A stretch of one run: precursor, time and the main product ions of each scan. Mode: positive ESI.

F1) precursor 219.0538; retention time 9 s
strong (>30%): 98.9693 177.0316 195.0059 195.0416
medium (5-30%): 56.9638 71.9500 116.9780 133.0957 134.9875 152.9968 159.0220 176.9961 200.0484 203.1306 217.0594
weak (<5%): 118.0794

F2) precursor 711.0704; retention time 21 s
strong (>30%): 336.0333 338.0304 340.0271
medium (5-30%): 177.0325 179.0292 283.0325 285.0292 391.0297 442.0326 444.0300 446.0265 497.0295 499.0260
weak (<5%): 393.0265

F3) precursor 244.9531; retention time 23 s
strong (>30%): 80.9502 104.9916 112.8949 162.1130 202.9689 203.0529 244.9523
medium (5-30%): 162.0472 162.9482

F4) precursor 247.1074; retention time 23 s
strong (>30%): 162.1131 202.9669 203.0499
medium (5-30%): 82.9430 104.9920 112.8934 112.9099 114.8891 114.9015 130.0613 132.0874 162.9489 164.9916 186.9954 244.9525

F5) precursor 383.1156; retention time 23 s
strong (>30%): 136.9403 202.9683 218.9426 284.9716 300.9457
medium (5-30%): 120.9659

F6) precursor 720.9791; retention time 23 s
strong (>30%): 202.9680 218.9422 284.9716 294.8736 300.9451 382.9496
medium (5-30%): 136.9399 276.9017 278.8985 292.8744 316.9211 442.9053 458.8791 538.8848 540.8775 556.8524 622.8775 674.7613

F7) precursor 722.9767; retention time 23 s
strong (>30%): 218.9420 284.9715 292.8759 294.8715 300.9443 382.9472 540.8774 556.8560 720.8598
medium (5-30%): 136.9389 202.9683 276.9033 278.8974 316.9198 440.9068 458.8795 622.8829 720.6864

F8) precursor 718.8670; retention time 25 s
strong (>30%): 218.9419 234.9149 316.9185 318.9188 332.8945 496.8993 594.8749 596.8718 692.8448 694.8542
medium (5-30%): 292.8741 300.9468 398.9199 414.8932 498.9000 512.8711 514.8735 718.8633

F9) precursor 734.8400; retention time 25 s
strong (>30%): 218.9417 234.9160 276.9017 292.8735 300.9450 316.9192 318.9162 414.8967 456.8804 496.8977 554.8611 570.8281 594.8765 596.8732 692.8482 694.8472 718.8602 734.8373

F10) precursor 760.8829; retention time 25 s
strong (>30%): 218.9410 292.8752 300.9448 316.9194 318.9163 456.8800 480.9223 482.9205 496.8983 498.8952 538.8810 554.8562 578.8993 580.8986 594.8734 596.8716 734.8347 760.8800

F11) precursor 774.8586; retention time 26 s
strong (>30%): 218.9421 300.9456 316.9193 480.9250 496.8985 578.9005 594.8755 676.8756 760.8821 774.8560
medium (5-30%): 234.9154 318.9179 332.8921 398.9223 414.8968 482.9246 580.9000 596.8720

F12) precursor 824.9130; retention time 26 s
strong (>30%): 218.9422 300.9456 316.9193 480.9253 496.8984 578.9009 594.8766 774.8544 824.9140
medium (5-30%): 234.9155 332.8929 398.9221 414.8964 464.9495 562.9289 580.9017 676.8770 760.8765

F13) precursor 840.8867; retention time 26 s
strong (>30%): 218.9423 300.9458 316.9191 464.9506 480.9234 496.8956 562.9248 578.9001 594.8732 644.9271 660.9036 742.9077 774.8546 824.9064 840.8793
medium (5-30%): 398.9214 546.9531 676.8774

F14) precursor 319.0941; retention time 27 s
strong (>30%): 136.9393 138.9379 218.9423 300.9447 319.0921
medium (5-30%): 202.9685 220.9403 236.9151 274.9070 301.1621

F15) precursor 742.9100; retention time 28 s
strong (>30%): 425.1365
medium (5-30%): 218.9447 234.9174 300.9441 316.9183 464.9498 562.9328 578.8976 578.9163
weak (<5%): 332.8975 496.9044 663.2440

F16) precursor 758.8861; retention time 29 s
strong (>30%): 425.1353
medium (5-30%): 218.9430 284.9799 300.9468 316.9209 464.9413 496.8954 562.9331 578.9019
weak (<5%): 414.9054

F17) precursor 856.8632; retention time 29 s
strong (>30%): 425.1357
medium (5-30%): 218.9427 300.9465 316.9174 464.9524 480.9306 562.9380 578.8976
weak (<5%): 496.9099

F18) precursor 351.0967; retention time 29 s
strong (>30%): 347.1788
medium (5-30%): 59.0612 104.9932 347.0201 347.0674 351.0954
weak (<5%): 186.9910 265.0347

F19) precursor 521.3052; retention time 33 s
strong (>30%): 521.3081
medium (5-30%): 483.3514 500.3777
weak (<5%): 175.1324 233.1742 439.1971

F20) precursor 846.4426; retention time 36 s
strong (>30%): 415.2086 432.2351 846.4365
medium (5-30%): 119.0852 281.1374
weak (<5%): 135.0800

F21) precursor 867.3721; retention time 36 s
strong (>30%): 453.1648 867.3647
medium (5-30%): 451.7214 454.0607 454.2435 454.3776 454.4090 454.5538 454.7199 454.8794 455.0560

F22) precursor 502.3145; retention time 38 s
strong (>30%): 88.1132 416.2131 474.2727 502.3156
medium (5-30%): 415.2125 418.2197

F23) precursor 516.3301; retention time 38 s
strong (>30%): 416.2141 502.3132
medium (5-30%): 102.1281 415.2106 418.2174 474.2688 516.3298

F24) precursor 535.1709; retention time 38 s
strong (>30%): 453.1656 502.3145
medium (5-30%): 415.2081 416.2134 418.2183 474.2737 516.3300 535.1653

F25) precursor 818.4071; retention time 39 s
strong (>30%): 415.2112 432.2369 453.1656 616.4611
medium (5-30%): 119.0852 175.1325 233.1738 387.1827 404.2095 416.2127 474.2720 502.3135 516.3306 535.1657 599.4362 818.4104
weak (<5%): 135.0795 281.1364

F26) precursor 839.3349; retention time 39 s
strong (>30%): 415.2093 453.1660
medium (5-30%): 387.1839 425.1356 432.2362 616.4590 818.4172 839.3441
weak (<5%): 502.3161 599.4346

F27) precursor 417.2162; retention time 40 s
strong (>30%): 119.0852 120.0885 417.2159
medium (5-30%): 121.0918 135.0795 136.0830

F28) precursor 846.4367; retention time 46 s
strong (>30%): 415.2097 432.2367
medium (5-30%): 119.0855 281.1379 846.4399

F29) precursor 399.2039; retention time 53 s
strong (>30%): 119.0837 227.0461 343.1291
medium (5-30%): 57.0715 128.0612 133.0658 175.0141 235.1459 287.0629 287.0815 338.9644

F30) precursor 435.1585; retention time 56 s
strong (>30%): 435.1552
medium (5-30%): 119.0849 120.0896 418.2195
weak (<5%): 117.0699 121.0933 131.0591 133.0661 134.0676 135.0817 136.0836 136.1034 137.0857 284.1427 352.1931 375.1895

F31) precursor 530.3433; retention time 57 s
strong (>30%): 393.0842 449.1471
medium (5-30%): 337.0226 509.2034 522.2379 530.3442
weak (<5%): 435.1549 453.1418

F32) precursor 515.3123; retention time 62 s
strong (>30%): 59.0621 423.1561 515.3115
medium (5-30%): 350.0969 406.1609 423.3290
weak (<5%): 423.2094

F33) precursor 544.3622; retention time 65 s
strong (>30%): 518.3219 544.3541
medium (5-30%): 88.1130 184.0723 230.2472 415.2102 500.3140 501.2121
weak (<5%): 501.2852

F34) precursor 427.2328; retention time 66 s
strong (>30%): 59.0628 337.2137
medium (5-30%): 133.0689 427.2340

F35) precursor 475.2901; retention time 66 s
strong (>30%): 184.0729 468.3051
medium (5-30%): 119.0854 120.0907 285.2452 427.2411 439.1972 468.3766
weak (<5%): 337.2130 337.2397 440.2528 450.2979 467.2417

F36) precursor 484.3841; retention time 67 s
strong (>30%): 184.0731 468.3087
medium (5-30%): 88.1135 133.0856 327.1997 337.2137 431.3555 449.3616 450.3003 467.3223 467.3714 475.2906 475.3335 484.3785
weak (<5%): 403.3513 427.2546 439.2051

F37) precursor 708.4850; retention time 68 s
strong (>30%): 576.4070 620.4331 708.4863
medium (5-30%): 233.1877 277.2144 468.3057 502.3113 559.3809 603.4062 691.4635
weak (<5%): 177.1114 321.2392 447.2605

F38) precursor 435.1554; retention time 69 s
strong (>30%): 263.1263 397.1985
medium (5-30%): 133.0645 135.0788 149.0221 171.1172 207.1017 274.2727 313.1151 414.2363 435.1537
weak (<5%): 119.0865 199.1115 219.1365 279.0974 279.1611

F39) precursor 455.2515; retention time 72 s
strong (>30%): 59.0625 397.2009 419.1819
medium (5-30%): 133.0634 135.0795 173.0954 207.1003 263.1258 301.1500 315.1796 427.3116 444.2724 444.3294 455.2463
weak (<5%): 133.0840 171.1192 217.1207

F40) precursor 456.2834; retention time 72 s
strong (>30%): 207.1001 397.2011 419.1843 456.2872
medium (5-30%): 59.0629 156.1389 199.1099 263.1234 315.1774 380.3145 397.2864 399.2411 427.3074 444.2610 444.3391
weak (<5%): 207.1241 263.1478 367.1935

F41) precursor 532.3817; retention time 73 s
strong (>30%): 184.0733 520.3380
medium (5-30%): 397.2007 419.1798 456.2836 502.3253 532.3828
weak (<5%): 515.3593

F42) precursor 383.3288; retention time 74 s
strong (>30%): 133.0646 383.3284
medium (5-30%): 59.0624 119.0874 159.1167 187.1099 301.1411 341.0085
weak (<5%): 57.0713 131.0816 145.0985 197.1259 231.1023 249.1082

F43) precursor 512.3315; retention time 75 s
strong (>30%): 398.2033 398.3248
medium (5-30%): 135.0792 184.0726 207.1001 208.1043 263.1275 264.1312 383.3291 477.3879 495.3958 512.3336
weak (<5%): 441.3688 459.3767

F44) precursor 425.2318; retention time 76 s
strong (>30%): 133.0645
medium (5-30%): 59.0632 135.0867 141.0901 201.0939 231.1021 233.1202 249.1106 291.1547 309.1446 309.3182
weak (<5%): 372.3027 379.2600 425.2303

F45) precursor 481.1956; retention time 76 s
strong (>30%): 405.1654 465.2201 481.1946
medium (5-30%): 133.0626 425.3445

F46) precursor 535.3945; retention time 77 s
strong (>30%): 385.2711 526.2908
medium (5-30%): 339.2485 405.1650 457.2331 465.2199 481.1965 501.2937 508.2805 516.3045 535.3946

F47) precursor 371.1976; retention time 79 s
strong (>30%): 274.2753 371.1973
medium (5-30%): 59.0607 159.0235 159.0357 215.0826 325.2223
weak (<5%): 57.0703

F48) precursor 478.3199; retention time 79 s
strong (>30%): 478.3189
medium (5-30%): 159.0199 215.0840 274.2741 337.2689 342.2437 371.1958
weak (<5%): 147.1185 175.1122 256.2616 434.2541

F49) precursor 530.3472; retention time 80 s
strong (>30%): 494.3199
medium (5-30%): 184.0723 249.1101 476.3114 478.3172 488.2976 530.3416
weak (<5%): 482.3214

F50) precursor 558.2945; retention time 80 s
strong (>30%): 494.3210 558.2924
medium (5-30%): 184.0734 478.3159 488.3023 499.2201 530.3464
weak (<5%): 104.1069 249.1096 299.2567 317.2679 476.3121 482.3238

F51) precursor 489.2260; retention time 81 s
strong (>30%): 424.3391
medium (5-30%): 59.0619 119.0871 133.0649 134.0676 249.1115
weak (<5%): 250.1159 310.1776

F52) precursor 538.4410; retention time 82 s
strong (>30%): 184.0724 520.3380
medium (5-30%): 502.3253

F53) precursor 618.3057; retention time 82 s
strong (>30%): 520.3370 568.3351 582.2892 590.3155 590.4229
medium (5-30%): 184.0732 502.3287 523.2211 531.2463 550.3218 573.4028 618.3010
weak (<5%): 558.2762

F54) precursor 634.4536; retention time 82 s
strong (>30%): 520.3375 568.3359 582.2934 590.4229 618.3025 634.4510
medium (5-30%): 133.0845 184.0728 291.2292 502.2614 502.3279 523.2136 531.2469 550.3181 558.2833 573.3945 590.3220 617.4196

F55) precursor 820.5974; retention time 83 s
strong (>30%): 776.5700 820.5945
medium (5-30%): 520.3385 568.3344 591.3566 634.4490 635.3835
weak (<5%): 133.0854 542.3156 618.3067

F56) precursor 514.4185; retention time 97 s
strong (>30%): 184.0727 496.3381
medium (5-30%): 124.9992 313.2729 478.3270 514.4191

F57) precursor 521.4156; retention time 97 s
strong (>30%): 184.0716 496.3376
medium (5-30%): 313.2728 478.3271 514.4155
weak (<5%): 328.2032

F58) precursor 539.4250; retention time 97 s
strong (>30%): 496.3359 534.2922
medium (5-30%): 184.0715 475.2171 478.3277 521.3391
weak (<5%): 521.4221

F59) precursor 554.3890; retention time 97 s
strong (>30%): 184.0724 496.3376 546.3533
medium (5-30%): 528.3427 534.2937 554.3890
weak (<5%): 478.3264

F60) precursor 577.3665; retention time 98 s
strong (>30%): 496.3362 546.3541
medium (5-30%): 184.0723 372.2310 373.2318 478.3289 534.2952 554.3970 558.4459 577.3707
weak (<5%): 528.3423

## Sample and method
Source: Homo sapiens
Material: plasma
Title: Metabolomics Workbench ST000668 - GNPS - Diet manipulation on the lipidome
